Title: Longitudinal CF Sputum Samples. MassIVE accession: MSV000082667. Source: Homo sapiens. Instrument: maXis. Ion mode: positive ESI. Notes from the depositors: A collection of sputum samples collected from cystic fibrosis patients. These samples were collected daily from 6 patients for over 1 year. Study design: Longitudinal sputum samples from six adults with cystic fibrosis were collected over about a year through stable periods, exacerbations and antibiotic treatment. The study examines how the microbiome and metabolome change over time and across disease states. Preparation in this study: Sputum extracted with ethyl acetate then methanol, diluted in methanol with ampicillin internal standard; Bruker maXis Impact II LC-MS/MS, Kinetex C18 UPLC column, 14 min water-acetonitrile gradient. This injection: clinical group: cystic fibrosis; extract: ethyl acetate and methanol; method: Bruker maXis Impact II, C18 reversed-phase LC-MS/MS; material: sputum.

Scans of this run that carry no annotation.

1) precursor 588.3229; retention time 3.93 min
120.0836 ... 684
199.1775 ... 121
215.1391 ... 130
227.1767 ... 129
229.1534 ... 145
231.0967 ... 204
233.1648 ... 999
234.1686 ... 170
243.1323 ... 145
244.0931 ... 134
261.1589 ... 915
262.1638 ... 136
344.1765 ... 275
390.2034 ... 222
456.2462 ... 116
458.2621 ... 114
459.2194 ... 146
460.2514 ... 452
529.7821 ... 151
573.3343 ... 551
574.3390 ... 187
588.3267 ... 502

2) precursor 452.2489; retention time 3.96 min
86.1005 ... 213
120.0832 ... 285
156.0776 ... 196
170.0587 ... 201
173.1288 ... 999
174.1320 ... 181
197.1239 ... 163
201.1225 ... 383
212.1389 ... 414
215.1398 ... 176
223.1081 ... 135
229.1530 ... 797
230.1571 ... 200
238.1207 ... 246
255.1455 ... 297
256.1472 ... 121
284.1483 ... 114
302.1719 ... 185
385.1780 ... 221
402.2111 ... 294
438.2308 ... 124
450.2321 ... 112

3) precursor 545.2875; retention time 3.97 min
120.0822 ... 139
132.0824 ... 199
147.1128 ... 102
159.0937 ... 164
187.0859 ... 387
213.0854 ... 146
216.1120 ... 812
229.1567 ... 64
244.1076 ... 999
245.1096 ... 183
259.1041 ... 61
260.1992 ... 98
276.1346 ... 148
312.1551 ... 165
316.1261 ... 121
391.1741 ... 159
397.2406 ... 86
408.2079 ... 64
423.7362 ... 60
424.2407 ... 96
425.2429 ... 101
536.2840 ... 62

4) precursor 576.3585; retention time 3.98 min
120.0825 ... 104
147.1099 ... 54
159.0949 ... 187
201.1214 ... 97
215.1391 ... 112
218.1488 ... 131
219.1511 ... 115
244.1120 ... 50
263.1375 ... 75
284.1227 ... 60
295.1756 ... 63
301.1483 ... 52
306.1382 ... 50
318.1772 ... 146
330.1616 ... 77
417.1573 ... 95
445.1548 ... 117
500.1974 ... 64
523.2092 ... 75
532.2549 ... 68
574.3493 ... 54
576.3557 ... 999

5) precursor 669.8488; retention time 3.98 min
120.0821 ... 837
121.0865 ... 98
166.0860 ... 503
197.1663 ... 144
227.1013 ... 202
228.1065 ... 103
263.1366 ... 136
313.1532 ... 999
314.1545 ... 245
355.2718 ... 227
374.1681 ... 132
456.3196 ... 153
513.7750 ... 146
514.2787 ... 143
539.2520 ... 503
573.3115 ... 193
584.3741 ... 101
587.3047 ... 393
587.8062 ... 214
588.3093 ... 128
660.8408 ... 126
669.8417 ... 647

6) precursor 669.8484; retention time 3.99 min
86.1001 ... 119
120.0822 ... 999
121.0857 ... 164
129.1055 ... 118
166.0868 ... 303
199.1058 ... 113
227.1024 ... 323
313.1515 ... 563
314.1587 ... 218
355.2699 ... 131
374.1698 ... 176
440.2828 ... 91
457.2359 ... 102
513.7767 ... 161
521.2328 ... 89
539.2522 ... 381
540.2553 ... 167
573.3116 ... 154
587.3113 ... 240
661.3459 ... 112
667.3896 ... 120
669.8453 ... 416

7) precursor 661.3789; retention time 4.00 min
101.0746 ... 513
120.0831 ... 98
143.1196 ... 250
171.1135 ... 273
185.0913 ... 114
188.1422 ... 76
215.1386 ... 806
216.1415 ... 100
231.1120 ... 69
231.1675 ... 73
245.1280 ... 121
248.1378 ... 120
276.1296 ... 72
280.1642 ... 161
298.1759 ... 108
299.1690 ... 999
300.1738 ... 181
362.2070 ... 189
363.2110 ... 116
415.2500 ... 256
446.2354 ... 182
447.2421 ... 67

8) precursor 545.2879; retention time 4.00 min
120.0859 ... 436
129.1060 ... 210
132.0832 ... 420
159.0930 ... 347
165.1032 ... 296
185.1673 ... 238
187.0862 ... 404
187.1096 ... 169
187.1438 ... 212
199.1813 ... 202
216.1132 ... 999
229.1135 ... 203
229.1538 ... 180
244.1065 ... 878
270.1785 ... 173
276.1290 ... 187
299.1699 ... 227
312.1555 ... 419
314.2114 ... 257
325.1565 ... 213
423.7311 ... 228
425.2388 ... 173

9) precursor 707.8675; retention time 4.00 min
132.1043 ... 184
159.0914 ... 243
171.1139 ... 215
243.1385 ... 341
284.1924 ... 246
295.1648 ... 398
300.1545 ... 212
342.2019 ... 198
385.2480 ... 201
406.1946 ... 389
413.2377 ... 999
414.2432 ... 409
415.2563 ... 543
424.2018 ... 284
538.2871 ... 264
548.3057 ... 365
576.2990 ... 839
577.2975 ... 245
583.7775 ... 359
640.3220 ... 213
706.3326 ... 179
707.8712 ... 302

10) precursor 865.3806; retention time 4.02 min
215.1397 ... 118
445.2273 ... 172
516.3324 ... 91
845.8307 ... 98
850.4268 ... 105
850.6503 ... 108
854.7323 ... 86
857.6093 ... 89
860.5769 ... 104
860.6282 ... 277
860.8884 ... 483
861.1292 ... 999
861.3751 ... 490
861.5042 ... 103
861.6232 ... 819
861.8741 ... 686
862.1273 ... 114
862.3975 ... 250
862.8804 ... 103
863.4305 ... 115
863.8711 ... 114
865.3755 ... 651

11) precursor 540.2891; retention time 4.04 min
86.1020 ... 67
120.0867 ... 55
129.1049 ... 32
136.0776 ... 27
166.0876 ... 64
173.1291 ... 999
174.1310 ... 120
201.1223 ... 272
202.1277 ... 48
212.1018 ... 51
229.1516 ... 48
243.1321 ... 27
263.1400 ... 71
270.1456 ... 66
277.1165 ... 51
288.1551 ... 90
297.1544 ... 107
325.1504 ... 94
455.2221 ... 38
472.2524 ... 40
524.2824 ... 28
531.2842 ... 59

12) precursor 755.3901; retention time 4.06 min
228.1336 ... 107
229.1528 ... 399
231.1541 ... 120
243.1348 ... 107
302.1450 ... 118
463.1837 ... 108
528.2474 ... 264
556.3304 ... 169
557.3407 ... 104
574.6392 ... 162
580.3216 ... 105
623.9975 ... 105
656.3339 ... 119
667.7217 ... 107
697.7001 ... 127
698.3087 ... 139
731.0812 ... 105
748.3779 ... 144
751.1028 ... 131
752.3383 ... 236
753.3895 ... 337
755.3936 ... 999

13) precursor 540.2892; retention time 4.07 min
86.0991 ... 102
128.1058 ... 87
129.1001 ... 97
166.0866 ... 105
173.1296 ... 999
174.1364 ... 80
185.1654 ... 101
201.1237 ... 406
229.1519 ... 139
231.1122 ... 71
233.1540 ... 91
237.1210 ... 71
243.1314 ... 122
263.1401 ... 144
277.1168 ... 107
288.1604 ... 123
297.0674 ... 69
341.1595 ... 68
361.7154 ... 67
454.2528 ... 81
476.9463 ... 97
531.2935 ... 78

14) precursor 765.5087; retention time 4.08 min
113.0622 ... 86
235.1044 ... 154
314.1698 ... 100
416.2979 ... 158
427.2548 ... 89
434.3159 ... 319
472.2236 ... 120
546.3624 ... 926
547.3607 ... 228
548.3677 ... 81
589.2001 ... 81
592.4032 ... 225
593.4100 ... 116
605.4474 ... 83
607.4174 ... 564
608.4211 ... 120
622.6896 ... 96
704.4537 ... 999
705.4607 ... 358
711.9589 ... 81
763.4435 ... 107
765.5092 ... 270

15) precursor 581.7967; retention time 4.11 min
115.0533 ... 159
120.0822 ... 211
136.0757 ... 141
159.0907 ... 183
166.0873 ... 197
186.1664 ... 118
187.1425 ... 101
212.1038 ... 109
219.1507 ... 129
229.1158 ... 101
229.1569 ... 206
246.1239 ... 999
247.1437 ... 674
263.0990 ... 188
274.1156 ... 388
275.1211 ... 153
300.1530 ... 172
301.1585 ... 110
301.1948 ... 134
317.1241 ... 104
346.2082 ... 175
403.1551 ... 168

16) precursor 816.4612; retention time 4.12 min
159.0929 ... 249
263.1390 ... 140
272.1849 ... 167
287.1665 ... 157
297.1546 ... 179
300.1659 ... 201
315.1660 ... 221
357.1798 ... 132
428.2466 ... 423
483.2281 ... 188
501.2430 ... 224
517.2975 ... 159
571.2997 ... 159
586.3299 ... 320
596.3192 ... 373
614.3248 ... 406
684.3891 ... 150
699.4230 ... 169
709.4105 ... 154
727.4116 ... 244
728.4164 ... 255
816.4597 ... 999

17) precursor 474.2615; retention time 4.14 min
86.1024 ... 365
104.0564 ... 407
120.0843 ... 312
129.1059 ... 195
130.0892 ... 277
136.0783 ... 999
147.1135 ... 312
169.1359 ... 265
246.1380 ... 160
249.1573 ... 169
253.1657 ... 558
260.1413 ... 161
270.1909 ... 274
277.1530 ... 199
278.1530 ... 486
326.1660 ... 189
329.1501 ... 174
391.2284 ... 175
392.1830 ... 193
400.1935 ... 145
426.3203 ... 303
470.7964 ... 190

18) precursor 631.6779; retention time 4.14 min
120.0824 ... 109
129.1049 ... 89
130.0920 ... 53
136.0790 ... 52
147.1121 ... 130
159.0914 ... 65
167.1161 ... 60
211.1390 ... 47
215.1402 ... 106
229.1570 ... 169
263.1358 ... 61
270.1813 ... 56
278.1544 ... 115
279.1690 ... 73
286.1339 ... 59
299.1635 ... 65
346.1708 ... 54
355.2055 ... 47
567.2728 ... 47
597.0250 ... 55
628.4028 ... 48
631.6790 ... 999

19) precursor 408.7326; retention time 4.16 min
86.1002 ... 327
130.0678 ... 414
159.0938 ... 762
166.0663 ... 153
184.0740 ... 149
187.0862 ... 287
200.1447 ... 341
203.1373 ... 210
204.1469 ... 184
227.1539 ... 326
228.1335 ... 263
255.1482 ... 409
256.1501 ... 158
272.1754 ... 999
283.1484 ... 142
297.1558 ... 299
300.1721 ... 222
312.1628 ... 149
315.1602 ... 189
357.1898 ... 218
368.2299 ... 157
397.1817 ... 218

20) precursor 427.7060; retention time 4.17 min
120.0834 ... 311
130.0661 ... 429
159.0909 ... 163
187.0858 ... 248
225.1012 ... 199
233.1637 ... 205
234.1671 ... 120
251.2177 ... 117
270.1215 ... 538
270.1652 ... 114
280.1056 ... 231
298.1394 ... 134
336.1525 ... 152
347.6689 ... 114
369.1832 ... 293
369.6838 ... 289
379.1695 ... 134
383.1881 ... 139
392.1899 ... 428
392.6866 ... 248
419.1906 ... 174
427.7035 ... 999

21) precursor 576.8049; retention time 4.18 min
120.0826 ... 417
121.0849 ... 85
129.1036 ... 59
201.1253 ... 58
217.1317 ... 77
219.1489 ... 999
220.1515 ... 94
229.1518 ... 52
230.0746 ... 75
245.1300 ... 88
247.1430 ... 352
300.1544 ... 88
343.1588 ... 67
361.1885 ... 99
362.2050 ... 187
417.2453 ... 87
476.2171 ... 125
477.2144 ... 54
564.3116 ... 276
565.3133 ... 174
568.2903 ... 50
576.8008 ... 301

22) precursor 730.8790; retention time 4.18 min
174.0865 ... 128
184.0711 ... 97
187.0866 ... 83
202.0820 ... 332
215.1389 ... 78
229.1525 ... 121
241.0960 ... 79
259.1014 ... 465
344.1959 ... 78
345.1900 ... 101
372.1887 ... 174
465.2185 ... 76
504.2803 ... 220
505.2848 ... 215
567.3170 ... 93
571.3397 ... 278
601.3349 ... 84
615.2873 ... 91
728.0638 ... 91
728.3923 ... 73
728.7327 ... 87
730.8789 ... 999

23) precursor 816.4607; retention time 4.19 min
200.1365 ... 174
203.1394 ... 165
231.1043 ... 289
272.1780 ... 479
297.1555 ... 242
300.1765 ... 289
301.1335 ... 152
344.1791 ... 220
400.2609 ... 152
428.2468 ... 364
484.2278 ... 160
501.2431 ... 276
554.3008 ... 165
569.3184 ... 159
571.3178 ... 210
586.3284 ... 175
587.3414 ... 222
596.3194 ... 234
614.3282 ... 343
684.3793 ... 172
727.4154 ... 370
816.4575 ... 999

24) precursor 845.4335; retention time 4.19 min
298.1776 ... 148
347.1714 ... 193
415.2540 ... 638
511.2519 ... 125
519.2192 ... 157
562.3328 ... 131
615.2883 ... 127
705.2960 ... 136
709.3539 ... 119
777.8837 ... 151
778.8975 ... 145
779.3880 ... 117
786.8979 ... 186
833.3524 ... 140
836.4423 ... 145
842.9377 ... 117
843.1135 ... 340
843.1811 ... 117
843.3652 ... 778
843.6289 ... 779
843.8734 ... 353
845.4359 ... 999

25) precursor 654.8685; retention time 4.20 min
185.1625 ... 457
203.1177 ... 132
213.1594 ... 302
215.1387 ... 366
227.0985 ... 180
228.1798 ... 116
262.0777 ... 116
441.7284 ... 162
517.8072 ... 141
546.7987 ... 119
548.7916 ... 999
549.2925 ... 433
549.8132 ... 190
550.7964 ... 114
588.6807 ... 121
616.7324 ... 130
623.3776 ... 118
633.3742 ... 114
648.3772 ... 130
652.3417 ... 125
652.8063 ... 172
653.2775 ... 144

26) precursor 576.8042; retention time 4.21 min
120.0832 ... 405
121.0869 ... 110
136.0782 ... 113
143.1149 ... 101
185.1323 ... 119
215.1359 ... 141
219.1490 ... 999
220.1541 ... 95
229.1177 ... 93
247.1413 ... 281
248.1511 ... 93
277.1132 ... 95
300.1544 ... 167
330.1724 ... 84
342.1591 ... 103
362.2026 ... 325
363.1989 ... 104
413.2388 ... 115
508.2645 ... 82
564.3112 ... 373
574.3181 ... 232
576.8061 ... 309

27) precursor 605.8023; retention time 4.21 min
120.0826 ... 999
166.0870 ... 461
199.1031 ... 131
199.1781 ... 224
215.1377 ... 157
227.1001 ... 188
227.1774 ... 142
228.1066 ... 156
229.1574 ... 158
231.1118 ... 129
277.1151 ... 129
313.1519 ... 514
314.1540 ... 218
345.1342 ... 227
374.1328 ... 167
374.1708 ... 171
428.2856 ... 210
440.7325 ... 138
445.2473 ... 129
539.2510 ... 398
591.3448 ... 343
592.3527 ... 163

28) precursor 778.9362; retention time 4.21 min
213.1594 ... 170
229.1535 ... 206
342.1996 ... 294
387.2662 ... 98
389.1697 ... 99
439.2924 ... 133
441.2665 ... 415
442.2699 ... 126
489.2692 ... 179
496.3119 ... 105
498.3301 ... 155
525.2967 ... 157
553.2948 ... 638
554.3075 ... 214
558.8445 ... 126
560.3471 ... 123
588.3417 ... 399
589.3362 ... 179
672.8827 ... 102
763.4251 ... 106
777.3889 ... 122
778.9319 ... 999

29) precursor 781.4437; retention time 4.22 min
183.1133 ... 191
185.1636 ... 306
213.1586 ... 377
229.1529 ... 999
230.1566 ... 243
243.1447 ... 169
326.1772 ... 165
342.2000 ... 934
343.2124 ... 173
376.1790 ... 180
383.1942 ... 224
412.2220 ... 175
439.2903 ... 308
440.2906 ... 214
496.3114 ... 172
525.2977 ... 374
535.2783 ... 250
536.2959 ... 220
553.2938 ... 624
554.3018 ... 201
779.4371 ... 192
781.4431 ... 311

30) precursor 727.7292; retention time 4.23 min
136.0756 ... 43
143.1256 ... 40
187.1443 ... 999
188.1490 ... 103
215.1402 ... 463
216.1464 ... 74
229.1134 ... 38
229.1540 ... 54
230.0739 ... 57
261.1588 ... 37
330.1646 ... 132
377.1468 ... 70
444.2074 ... 44
462.2265 ... 35
484.3308 ... 34
490.2395 ... 60
502.2612 ... 44
593.3751 ... 41
657.3875 ... 46
667.8182 ... 34
722.0574 ... 34
727.7286 ... 309

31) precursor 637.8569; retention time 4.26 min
120.0854 ... 122
187.0759 ... 123
201.1282 ... 137
215.1399 ... 198
219.1492 ... 815
247.1440 ... 999
279.1690 ... 199
297.1216 ... 135
360.2261 ... 237
460.2501 ... 386
506.2815 ... 121
514.7823 ... 168
515.7831 ... 126
543.7906 ... 428
565.3386 ... 141
573.3345 ... 424
574.3320 ... 205
579.3102 ... 490
579.8209 ... 279
580.3162 ... 164
587.2831 ... 127
637.8589 ... 572

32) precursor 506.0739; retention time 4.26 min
86.0994 ... 158
120.0827 ... 270
129.1056 ... 449
136.0789 ... 161
159.0937 ... 147
171.1099 ... 239
185.0918 ... 142
187.1451 ... 999
199.1038 ... 166
199.1812 ... 206
215.1383 ... 376
227.1727 ... 253
260.1910 ... 210
268.1255 ... 183
272.1605 ... 145
302.1773 ... 170
339.1599 ... 146
382.2379 ... 208
385.7298 ... 149
386.2431 ... 139
389.2432 ... 210
438.1892 ... 145

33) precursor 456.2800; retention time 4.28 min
84.0486 ... 81
120.0861 ... 78
159.0880 ... 92
173.1303 ... 669
174.1348 ... 96
187.1413 ... 81
198.0872 ... 77
201.1232 ... 488
203.1186 ... 92
214.1568 ... 132
229.1569 ... 999
230.1242 ... 96
230.1571 ... 201
242.1501 ... 439
257.1205 ... 274
269.1814 ... 90
311.1184 ... 77
331.2280 ... 83
353.1802 ... 128
369.1127 ... 90
370.2026 ... 242
442.2682 ... 98

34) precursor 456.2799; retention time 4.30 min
86.0986 ... 54
101.0728 ... 43
131.1190 ... 55
146.0967 ... 55
173.1297 ... 351
174.1330 ... 46
197.1231 ... 55
201.1239 ... 288
208.0957 ... 72
229.1551 ... 999
230.1551 ... 153
239.1125 ... 63
240.0953 ... 94
242.1496 ... 313
257.1244 ... 226
296.1901 ... 55
314.2065 ... 138
353.1784 ... 96
370.2052 ... 221
371.2069 ... 94
442.2656 ... 118
443.2719 ... 69

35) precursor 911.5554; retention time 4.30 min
229.1534 ... 71
242.1462 ... 47
257.1234 ... 99
370.2044 ... 72
442.2619 ... 84
459.2894 ... 56
470.2902 ... 50
483.2922 ... 66
538.3382 ... 53
552.3132 ... 76
553.3197 ... 51
570.3245 ... 239
571.3231 ... 99
655.4138 ... 97
665.3959 ... 136
666.3880 ... 132
667.3876 ... 58
683.4053 ... 999
684.4126 ... 326
685.4122 ... 57
711.4337 ... 50
911.5530 ... 365

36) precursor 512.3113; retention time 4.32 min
84.0452 ... 370
86.1005 ... 785
102.0583 ... 718
110.0714 ... 335
127.0867 ... 513
157.1340 ... 359
199.1242 ... 534
201.1215 ... 640
203.1367 ... 999
241.1574 ... 344
256.1298 ... 377
268.1841 ... 359
284.1255 ... 925
289.1130 ... 338
296.1765 ... 486
346.7239 ... 569
369.2203 ... 409
408.2643 ... 385
425.2824 ... 910
455.8197 ... 433
459.7225 ... 359
510.3725 ... 922

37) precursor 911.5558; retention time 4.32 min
201.1296 ... 106
229.1604 ... 205
257.1211 ... 196
314.1737 ... 109
353.1840 ... 126
370.2110 ... 300
425.2468 ... 119
442.2715 ... 129
470.3035 ... 136
483.2975 ... 186
552.3082 ... 232
555.3577 ... 155
570.3172 ... 541
583.2836 ... 133
655.4057 ... 367
656.4152 ... 128
666.3872 ... 224
672.2050 ... 115
682.3457 ... 164
683.4030 ... 999
684.4294 ... 318
685.4092 ... 153

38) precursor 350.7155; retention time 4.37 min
86.1030 ... 145
98.0664 ... 82
101.0752 ... 88
106.0680 ... 249
114.0403 ... 312
141.1025 ... 101
146.0623 ... 125
160.0433 ... 926
162.0389 ... 77
164.0694 ... 82
189.0675 ... 145
201.0663 ... 258
201.1249 ... 999
202.1268 ... 113
213.0681 ... 117
225.1216 ... 83
229.1183 ... 477
242.1510 ... 206
259.0680 ... 100
305.0943 ... 138
333.0858 ... 113
342.2038 ... 82

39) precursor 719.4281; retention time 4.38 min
229.1527 ... 313
245.1320 ... 291
246.0917 ... 582
341.2203 ... 385
345.1566 ... 311
358.2129 ... 325
359.1733 ... 999
360.1671 ... 173
440.2889 ... 213
458.2461 ... 165
471.2884 ... 167
472.2570 ... 962
473.2539 ... 200
473.2842 ... 142
543.3335 ... 217
554.2974 ... 260
568.7950 ... 154
571.3286 ... 923
572.3283 ... 281
573.3380 ... 167
717.4144 ... 353
719.4225 ... 670

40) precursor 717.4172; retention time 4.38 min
86.1005 ... 189
201.0681 ... 119
218.0948 ... 115
227.1748 ... 200
229.1557 ... 106
246.0909 ... 999
247.0893 ... 132
263.1411 ... 124
325.1891 ... 299
345.1618 ... 205
358.2127 ... 104
359.1721 ... 993
360.1788 ... 142
427.2327 ... 173
440.2860 ... 127
441.2927 ... 108
472.2550 ... 484
473.2672 ... 125
526.3436 ... 108
570.3644 ... 312
571.3323 ... 204
693.4224 ... 120

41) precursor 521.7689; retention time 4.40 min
120.0830 ... 999
121.0881 ... 152
157.1298 ... 120
173.0588 ... 106
213.1562 ... 100
217.1371 ... 148
218.1454 ... 114
245.1281 ... 146
249.1235 ... 128
253.1604 ... 115
263.1341 ... 575
267.1347 ... 284
279.1756 ... 130
360.1612 ... 140
389.2297 ... 130
405.1909 ... 109
417.2540 ... 160
427.2134 ... 178
467.7143 ... 106
493.3091 ... 113
512.7647 ... 292
513.2584 ... 101

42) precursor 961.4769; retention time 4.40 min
215.0950 ... 177
276.1353 ... 411
312.1533 ... 337
313.1617 ... 110
391.1750 ... 131
392.1728 ... 99
395.1882 ... 109
443.2468 ... 999
444.2498 ... 243
445.2543 ... 155
502.2257 ... 122
519.2409 ... 276
571.2975 ... 99
588.2416 ... 105
588.2770 ... 113
718.3605 ... 186
813.4047 ... 105
830.3725 ... 365
831.3737 ... 216
843.6397 ... 97
959.5358 ... 176
961.4790 ... 592

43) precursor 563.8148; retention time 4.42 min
120.0877 ... 446
123.0586 ... 425
136.0770 ... 776
157.0972 ... 546
159.0919 ... 428
173.1242 ... 926
197.1271 ... 665
205.1158 ... 543
225.1240 ... 954
229.1506 ... 693
284.1618 ... 574
302.1722 ... 672
313.1517 ... 637
314.1670 ... 432
351.6955 ... 619
379.2262 ... 808
397.2430 ... 999
407.2216 ... 446
408.2375 ... 446
443.6931 ... 508
449.2353 ... 588
562.2492 ... 432

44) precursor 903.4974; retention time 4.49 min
213.1588 ... 25
342.2019 ... 136
376.1786 ... 27
413.2781 ... 40
441.2698 ... 184
477.2699 ... 207
489.2654 ... 61
560.3450 ... 76
561.3484 ... 39
588.3394 ... 213
589.3410 ... 57
633.3684 ... 63
634.3683 ... 44
677.3368 ... 29
682.8665 ... 45
685.3952 ... 38
843.4698 ... 39
843.9747 ... 74
861.1395 ... 26
893.9938 ... 46
894.4823 ... 29
903.4919 ... 999

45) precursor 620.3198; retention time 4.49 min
120.0845 ... 261
187.1441 ... 150
207.1128 ... 999
208.1173 ... 175
215.1416 ... 135
227.1727 ... 134
235.1067 ... 908
247.1405 ... 148
263.1448 ... 101
288.2030 ... 233
329.1324 ... 117
337.1038 ... 110
344.1997 ... 104
354.1152 ... 133
413.2642 ... 130
417.2491 ... 225
503.7697 ... 135
531.2664 ... 111
563.2333 ... 203
564.2208 ... 99
564.3120 ... 558
617.7761 ... 117

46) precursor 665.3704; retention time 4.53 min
120.0840 ... 94
173.1300 ... 999
174.1366 ... 82
201.1216 ... 265
202.1238 ... 61
213.0865 ... 85
231.1721 ... 109
263.1020 ... 60
288.1540 ... 102
359.1660 ... 91
359.1924 ... 58
375.1611 ... 57
428.2862 ... 225
442.2616 ... 75
443.2565 ... 84
587.3110 ... 80
588.7897 ... 74
590.2992 ... 65
591.3474 ... 193
592.3503 ... 69
645.3306 ... 64
665.3715 ... 125

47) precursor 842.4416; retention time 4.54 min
171.0978 ... 91
201.1221 ... 103
276.1285 ... 188
369.1289 ... 100
389.2245 ... 165
390.2104 ... 91
397.7085 ... 116
548.3181 ... 91
576.3105 ... 161
593.3020 ... 105
607.2993 ... 100
675.8006 ... 100
693.4047 ... 102
703.3597 ... 270
745.8926 ... 103
760.3859 ... 103
760.9186 ... 125
788.6746 ... 140
825.3993 ... 101
839.6579 ... 106
840.4409 ... 174
842.4384 ... 999

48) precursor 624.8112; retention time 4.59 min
130.0541 ... 37
185.1630 ... 244
186.1676 ... 49
187.1427 ... 112
213.1577 ... 66
215.1332 ... 56
247.1100 ... 999
248.1162 ... 118
249.1104 ... 77
328.1834 ... 46
350.1550 ... 38
398.2247 ... 46
414.1740 ... 46
447.2523 ... 38
529.2003 ... 99
538.7005 ... 48
561.2510 ... 48
594.6958 ... 52
622.0264 ... 913
622.2529 ... 37
623.0295 ... 104
624.8049 ... 74

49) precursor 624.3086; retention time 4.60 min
144.1326 ... 50
178.1377 ... 46
185.1615 ... 146
187.1409 ... 103
213.1563 ... 71
247.1097 ... 900
248.1082 ... 124
249.1098 ... 104
250.1379 ... 67
283.1454 ... 50
337.0928 ... 52
357.1728 ... 51
360.2417 ... 47
488.2556 ... 70
501.2508 ... 53
530.2133 ... 56
533.6071 ... 58
548.5874 ... 62
569.1804 ... 61
597.9359 ... 50
622.0270 ... 999
624.3096 ... 125

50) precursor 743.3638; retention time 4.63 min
86.1032 ... 133
104.0559 ... 94
216.1406 ... 82
235.1115 ... 102
246.0906 ... 139
315.1260 ... 90
333.1291 ... 171
334.1180 ... 97
398.2791 ... 105
435.1832 ... 96
449.2181 ... 85
462.1842 ... 144
463.2816 ... 126
480.1870 ... 102
510.3692 ... 158
592.7344 ... 104
733.8453 ... 83
734.3474 ... 156
734.8467 ... 103
739.5645 ... 85
740.9292 ... 82
743.3651 ... 999

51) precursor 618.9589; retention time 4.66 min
113.0612 ... 630
120.0829 ... 999
163.1008 ... 694
184.0668 ... 560
213.1542 ... 643
229.1587 ... 878
239.1187 ... 617
280.1604 ... 573
401.2075 ... 923
431.1555 ... 566
437.2265 ... 630
444.7286 ... 668
455.2270 ... 814
493.2279 ... 585
518.8135 ... 681
526.2922 ... 611
547.2651 ... 624
549.5840 ... 585
557.3130 ... 643
592.0722 ... 630
594.7115 ... 897
610.2982 ... 770

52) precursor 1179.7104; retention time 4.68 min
136.0823 ... 47
313.2126 ... 45
440.2764 ... 135
442.2661 ... 116
510.2808 ... 56
624.3630 ... 46
700.3525 ... 44
709.4598 ... 50
720.4407 ... 71
721.4465 ... 49
737.4591 ... 215
738.4620 ... 86
739.4373 ... 382
740.4309 ... 321
741.4401 ... 57
838.4992 ... 45
838.8685 ... 53
1034.2167 ... 64
1038.4907 ... 52
1109.3076 ... 56
1178.1299 ... 45
1179.7126 ... 999

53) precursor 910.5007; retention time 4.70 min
169.1326 ... 768
197.1240 ... 123
229.1535 ... 356
230.1575 ... 123
277.1484 ... 100
310.2094 ... 124
373.1478 ... 246
425.2799 ... 272
458.2344 ... 427
486.2297 ... 999
487.2466 ... 283
488.2670 ... 90
573.2975 ... 104
583.2806 ... 139
654.3642 ... 385
655.3523 ... 137
682.3467 ... 771
683.3561 ... 261
684.3531 ... 94
725.2584 ... 95
742.9711 ... 136
875.4378 ... 95

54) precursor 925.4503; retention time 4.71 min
486.2261 ... 23
493.2678 ... 33
569.4142 ... 24
661.3036 ... 25
682.3953 ... 34
762.3732 ... 24
783.7914 ... 24
853.3632 ... 27
909.6548 ... 40
917.2129 ... 30
917.4058 ... 34
919.4502 ... 23
920.2176 ... 64
922.0109 ... 999
922.2488 ... 27
923.0123 ... 367
923.1357 ... 26
923.4431 ... 49
923.6224 ... 32
923.7009 ... 26
923.9440 ... 55
925.4565 ... 43

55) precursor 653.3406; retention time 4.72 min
104.0556 ... 203
197.1245 ... 149
206.1281 ... 156
227.1753 ... 302
229.1491 ... 227
246.0905 ... 249
251.0862 ... 147
311.1673 ... 155
325.1849 ... 211
331.1782 ... 156
345.1598 ... 281
355.2315 ... 285
359.1754 ... 588
423.2555 ... 153
440.2870 ... 340
442.2637 ... 999
472.2623 ... 589
489.2750 ... 181
543.3285 ... 172
571.3281 ... 471
572.3246 ... 440
622.3517 ... 228

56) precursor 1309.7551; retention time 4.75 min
229.1509 ... 33
266.1890 ... 50
350.1987 ... 46
398.2468 ... 36
473.2926 ... 49
481.2249 ... 36
571.3125 ... 39
572.3282 ... 34
669.4129 ... 41
739.4351 ... 369
740.4426 ... 119
740.5311 ... 43
741.4316 ... 44
741.4753 ... 39
868.5071 ... 104
869.5043 ... 47
1019.4161 ... 49
1194.7010 ... 37
1306.7213 ... 78
1306.7760 ... 36
1307.7654 ... 36
1309.7560 ... 999

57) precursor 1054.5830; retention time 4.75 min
391.2267 ... 64
405.2125 ... 64
419.2316 ... 234
424.2080 ... 73
518.2971 ... 434
518.3910 ... 59
519.3004 ... 132
537.2959 ... 98
603.3834 ... 64
631.3871 ... 208
632.3839 ... 113
636.3624 ... 80
647.3508 ... 59
689.3770 ... 83
759.3210 ... 59
760.4190 ... 468
761.4245 ... 160
778.4352 ... 70
810.4072 ... 68
923.4848 ... 260
924.4808 ... 159
1054.5824 ... 999

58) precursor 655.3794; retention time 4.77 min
212.1034 ... 220
246.0906 ... 380
325.1832 ... 394
326.1693 ... 98
341.2186 ... 250
359.1730 ... 858
360.1721 ... 256
425.2460 ... 118
440.2888 ... 175
442.2652 ... 999
443.2655 ... 199
444.2669 ... 200
455.2365 ... 102
458.2388 ... 151
472.2577 ... 583
473.2548 ... 168
509.2664 ... 281
543.3267 ... 222
554.2968 ... 99
571.3251 ... 697
572.3257 ... 177
623.3536 ... 208

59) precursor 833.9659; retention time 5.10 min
143.1271 ... 97
229.1544 ... 138
322.1474 ... 179
343.1997 ... 103
450.2417 ... 122
451.2379 ... 153
452.2293 ... 139
519.2169 ... 96
553.3242 ... 94
563.3202 ... 442
666.2869 ... 101
714.7720 ... 93
772.3461 ... 110
775.4157 ... 122
775.4776 ... 105
775.5201 ... 112
775.6697 ... 104
777.4558 ... 150
779.3828 ... 128
825.4699 ... 102
831.9598 ... 98
833.9669 ... 999

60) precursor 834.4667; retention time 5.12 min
234.1226 ... 263
262.1179 ... 133
320.1610 ... 64
390.1782 ... 96
450.2383 ... 473
451.2388 ... 115
519.2196 ... 132
520.2177 ... 85
563.3177 ... 346
564.3269 ... 125
649.2492 ... 116
662.3884 ... 263
664.3904 ... 76
666.3008 ... 67
704.4193 ... 88
746.9095 ... 139
775.4718 ... 215
776.4771 ... 102
779.3708 ... 126
780.3904 ... 69
802.4531 ... 98
834.4713 ... 999

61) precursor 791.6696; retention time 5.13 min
121.0301 ... 86
121.0612 ... 91
129.1036 ... 110
245.1267 ... 210
279.1115 ... 95
288.2041 ... 98
352.2987 ... 93
458.2147 ... 94
507.0202 ... 120
546.0552 ... 113
576.7990 ... 98
604.5362 ... 85
605.5461 ... 999
606.5585 ... 672
607.5496 ... 108
648.0678 ... 91
657.6907 ... 106
678.8535 ... 101
759.6804 ... 89
761.6622 ... 98
787.3169 ... 129
789.7266 ... 94

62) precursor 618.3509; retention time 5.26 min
86.1017 ... 605
159.0969 ... 339
172.0751 ... 430
197.0892 ... 342
213.1537 ... 634
231.1669 ... 999
232.1855 ... 345
309.1252 ... 457
344.2505 ... 427
390.1952 ... 444
391.1403 ... 388
405.1705 ... 437
470.7000 ... 381
476.7038 ... 381
478.9590 ... 430
488.3518 ... 342
503.2635 ... 539
504.2821 ... 660
519.2123 ... 710
552.7961 ... 579
567.8093 ... 345
570.3218 ... 371

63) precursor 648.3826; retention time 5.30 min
143.1319 ... 56
202.0855 ... 59
229.1541 ... 999
230.1537 ... 148
287.1733 ... 119
315.1709 ... 123
342.2373 ... 63
357.1759 ... 167
401.2612 ... 61
413.2249 ... 61
416.9594 ... 57
428.2440 ... 87
470.2577 ... 148
471.2448 ... 83
485.2650 ... 74
547.3679 ... 62
551.3145 ... 59
570.3511 ... 57
598.3618 ... 152
612.5717 ... 60
645.1505 ... 152
646.1561 ... 187
